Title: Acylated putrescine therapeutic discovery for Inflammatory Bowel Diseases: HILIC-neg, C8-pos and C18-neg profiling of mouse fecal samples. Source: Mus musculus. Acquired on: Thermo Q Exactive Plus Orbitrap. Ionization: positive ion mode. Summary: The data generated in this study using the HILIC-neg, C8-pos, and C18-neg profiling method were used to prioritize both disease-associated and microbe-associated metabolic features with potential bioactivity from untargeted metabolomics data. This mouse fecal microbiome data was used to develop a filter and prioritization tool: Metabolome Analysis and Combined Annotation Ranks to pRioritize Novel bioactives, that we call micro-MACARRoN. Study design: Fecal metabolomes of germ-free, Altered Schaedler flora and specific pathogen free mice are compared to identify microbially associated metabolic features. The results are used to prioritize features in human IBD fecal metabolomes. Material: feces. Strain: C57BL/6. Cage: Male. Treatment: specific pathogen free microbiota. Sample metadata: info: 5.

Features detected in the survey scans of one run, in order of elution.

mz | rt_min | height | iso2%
405.334 | 6.98 | 6.9e5 | -
633.794 | 6.98 | 6.0e5 | -
542.650 | 6.98 | 5.5e5 | -
531.392 | 6.98 | 4.0e5 | -
718.190 | 6.98 | 3.8e5 | -
623.450 | 6.98 | 3.6e5 | -
883.652 | 6.98 | 7.2e5 | -
595.781 | 6.98 | 7.1e5 | -
682.577 | 6.98 | 4.4e5 | -
419.244 | 6.98 | 3.5e5 | -
595.112 | 6.99 | 1.3e6 | -
703.180 | 6.99 | 8.3e5 | -
717.521 | 6.99 | 1.2e6 | -
703.516 | 6.99 | 4.0e5 | -
393.334 | 7.00 | 1.4e6 | -
884.153 | 7.00 | 8.0e5 | -
542.399 | 7.00 | 4.6e5 | -
622.949 | 7.00 | 3.9e5 | -
531.894 | 7.00 | 3.7e5 | -
702.846 | 7.00 | 1.2e6 | -
688.839 | 7.00 | 4.4e5 | -
531.643 | 7.01 | 4.4e5 | -
861.638 | 7.01 | 9.2e5 | -
619.119 | 7.01 | 5.6e5 | -
520.637 | 7.01 | 4.7e5 | -
399.398 | 7.01 | 3.5e5 | -
383.331 | 7.01 | 8.4e5 | -
617.418 | 7.01 | 4.2e5 | -
702.512 | 7.02 | 1.2e6 | -
611.942 | 7.02 | 4.2e5 | -
520.386 | 7.02 | 3.6e5 | -
687.836 | 7.02 | 1.3e6 | -
612.193 | 7.02 | 6.0e5 | -
457.404 | 7.02 | 4.6e5 | -
692.468 | 7.02 | 3.8e5 | -
711.843 | 7.02 | 3.5e5 | -
840.126 | 7.03 | 2.1e6 | -
565.761 | 7.03 | 2.0e6 | -
421.383 | 7.03 | 1.9e6 | 7
862.140 | 7.03 | 8.4e5 | -
404.410 | 7.03 | 7.9e5 | -
608.432 | 7.03 | 7.6e5 | -
411.323 | 7.03 | 5.1e5 | -
488.446 | 7.03 | 5.0e5 | -
674.164 | 7.03 | 4.8e5 | -
767.709 | 7.03 | 4.1e5 | -
973.804 | 7.03 | 3.8e5 | -
732.684 | 7.03 | 3.6e5 | -
580.437 | 7.03 | 1.2e6 | -
445.367 | 7.03 | 4.2e5 | -
623.200 | 7.03 | 3.7e5 | -
619.787 | 7.03 | 3.6e5 | -
601.186 | 7.04 | 6.4e5 | -
673.161 | 7.04 | 1.6e6 | -
688.171 | 7.04 | 1.5e6 | -
480.389 | 7.04 | 1.1e6 | -
325.310 | 7.04 | 1.0e6 | -
283.263 | 7.04 | 5.2e5 | -
604.443 | 7.04 | 5.0e5 | -
600.936 | 7.04 | 4.6e5 | -
795.236 | 7.04 | 4.0e5 | -
1000.724 | 7.04 | 3.5e5 | -
566.096 | 7.05 | 2.1e6 | -
839.625 | 7.05 | 2.1e6 | -
505.404 | 7.05 | 8.5e5 | -
590.180 | 7.05 | 6.7e5 | -
371.399 | 7.05 | 6.4e5 | -
659.491 | 7.05 | 4.6e5 | -
612.444 | 7.05 | 4.4e5 | -
464.410 | 7.05 | 1.9e6 | -
781.229 | 7.05 | 5.2e5 | -
362.339 | 7.06 | 1.2e6 | -
447.383 | 7.06 | 1.1e6 | -
590.430 | 7.06 | 4.6e5 | -
469.365 | 7.06 | 1.7e6 | -
934.640 | 7.06 | 7.6e5 | 21
465.413 | 7.06 | 6.4e5 | -
939.595 | 7.06 | 5.8e5 | -
795.905 | 7.06 | 4.5e5 | -
658.485 | 7.07 | 1.7e6 | -
780.560 | 7.07 | 5.2e5 | -
979.213 | 7.07 | 4.6e5 | -
697.502 | 7.07 | 4.3e5 | -
643.810 | 7.08 | 1.8e6 | -
659.154 | 7.08 | 1.0e6 | -
579.173 | 7.08 | 6.9e5 | -
578.923 | 7.08 | 6.2e5 | -
498.346 | 7.08 | 3.8e5 | -
765.885 | 7.09 | 7.1e5 | -
780.895 | 7.09 | 6.9e5 | -
978.711 | 7.09 | 4.6e5 | -
682.492 | 7.09 | 3.6e5 | -
751.878 | 7.09 | 6.8e5 | -
567.916 | 7.09 | 5.9e5 | -
956.698 | 7.09 | 5.2e5 | -
589.929 | 7.10 | 4.6e5 | -
306.276 | 7.10 | 6.0e5 | -
238.067 | 7.10 | 3.8e5 | -
409.346 | 7.10 | 9.7e5 | -
630.138 | 7.10 | 5.0e5 | -
682.826 | 7.10 | 4.6e5 | -
629.469 | 7.11 | 1.9e6 | -
751.544 | 7.11 | 1.1e6 | -
957.200 | 7.11 | 5.6e5 | -
752.213 | 7.11 | 3.6e5 | -
667.816 | 7.11 | 4.7e5 | -
935.689 | 7.11 | 4.3e5 | -
568.167 | 7.12 | 7.7e5 | -
648.717 | 7.12 | 4.2e5 | -
751.210 | 7.12 | 8.9e5 | -
419.350 | 7.12 | 3.5e5 | -
557.662 | 7.13 | 3.7e5 | -
467.386 | 7.13 | 1.5e6 | 7
629.803 | 7.13 | 1.2e6 | -
462.430 | 7.13 | 6.7e5 | -
934.685 | 7.13 | 6.5e5 | -
556.909 | 7.13 | 5.7e5 | -
653.810 | 7.13 | 4.2e5 | -
449.154 | 7.13 | 4.0e5 | -
614.459 | 7.14 | 2.0e6 | -
736.534 | 7.14 | 1.2e6 | -
668.151 | 7.14 | 5.3e5 | -
653.141 | 7.14 | 5.2e5 | -
638.466 | 7.14 | 5.0e5 | -
296.219 | 7.14 | 8.2e5 | -
557.160 | 7.14 | 7.4e5 | -
629.135 | 7.14 | 1.9e6 | -
388.355 | 7.14 | 1.7e6 | -
416.410 | 7.14 | 1.5e6 | -
399.383 | 7.14 | 1.0e6 | -
912.672 | 7.14 | 8.4e5 | -
397.415 | 7.14 | 6.7e5 | -
545.903 | 7.14 | 5.9e5 | -
637.710 | 7.14 | 4.3e5 | -
614.794 | 7.15 | 1.8e6 | -
637.459 | 7.15 | 3.7e5 | -
721.859 | 7.16 | 1.4e6 | -
626.453 | 7.16 | 4.9e5 | -
546.404 | 7.16 | 4.7e5 | -
615.465 | 7.16 | 3.8e5 | -
453.370 | 7.17 | 8.3e5 | -
535.147 | 7.17 | 6.5e5 | -
722.193 | 7.17 | 1.5e6 | -
913.174 | 7.17 | 8.4e5 | -
638.800 | 7.17 | 5.9e5 | -
534.896 | 7.17 | 5.4e5 | -
891.662 | 7.17 | 5.4e5 | -
623.790 | 7.17 | 3.6e5 | -
546.154 | 7.18 | 7.4e5 | -
416.388 | 7.18 | 5.6e5 | -
722.862 | 7.18 | 5.1e5 | -
814.583 | 7.18 | 4.1e5 | -
620.411 | 7.18 | 4.1e5 | -
600.787 | 7.18 | 4.3e5 | -
599.784 | 7.18 | 1.7e6 | -
707.183 | 7.18 | 1.6e6 | -
815.252 | 7.18 | 3.8e5 | -
615.697 | 7.19 | 6.9e5 | -
626.703 | 7.19 | 4.8e5 | -
692.508 | 7.19 | 1.8e6 | -
890.659 | 7.19 | 1.0e6 | -
615.948 | 7.19 | 5.4e5 | -
1030.247 | 7.19 | 3.9e5 | -
397.367 | 7.19 | 3.8e5 | -
415.378 | 7.20 | 1.5e6 | -
453.334 | 7.20 | 3.9e5 | -
605.191 | 7.20 | 3.6e5 | -
693.177 | 7.20 | 1.2e6 | -
523.890 | 7.20 | 4.3e5 | -
432.404 | 7.21 | 1.6e6 | -
814.918 | 7.21 | 6.3e5 | -
693.511 | 7.21 | 5.5e5 | -
615.442 | 7.21 | 4.6e5 | -
870.150 | 7.21 | 5.4e5 | -
524.140 | 7.21 | 5.1e5 | -
513.134 | 7.21 | 4.9e5 | -
604.437 | 7.21 | 4.7e5 | -
419.328 | 7.21 | 4.5e5 | -
397.382 | 7.22 | 5.9e5 | -
564.462 | 7.22 | 4.9e5 | -
799.907 | 7.22 | 5.7e5 | -
677.832 | 7.22 | 2.1e6 | -
692.842 | 7.22 | 1.8e6 | -
561.415 | 7.22 | 6.0e5 | -
506.399 | 7.22 | 5.8e5 | -
569.416 | 7.23 | 9.0e5 | -
593.434 | 7.23 | 7.3e5 | -
785.232 | 7.23 | 6.7e5 | -
1029.746 | 7.23 | 3.6e5 | -
593.684 | 7.24 | 8.1e5 | -
583.179 | 7.24 | 4.1e5 | -
678.836 | 7.24 | 7.4e5 | -
678.501 | 7.25 | 1.4e6 | -
869.649 | 7.25 | 1.1e6 | -
785.567 | 7.25 | 9.6e5 | -
604.690 | 7.25 | 7.0e5 | -
785.901 | 7.25 | 6.5e5 | -
800.576 | 7.25 | 5.8e5 | -
512.883 | 7.25 | 4.6e5 | -
1007.732 | 7.25 | 4.2e5 | -
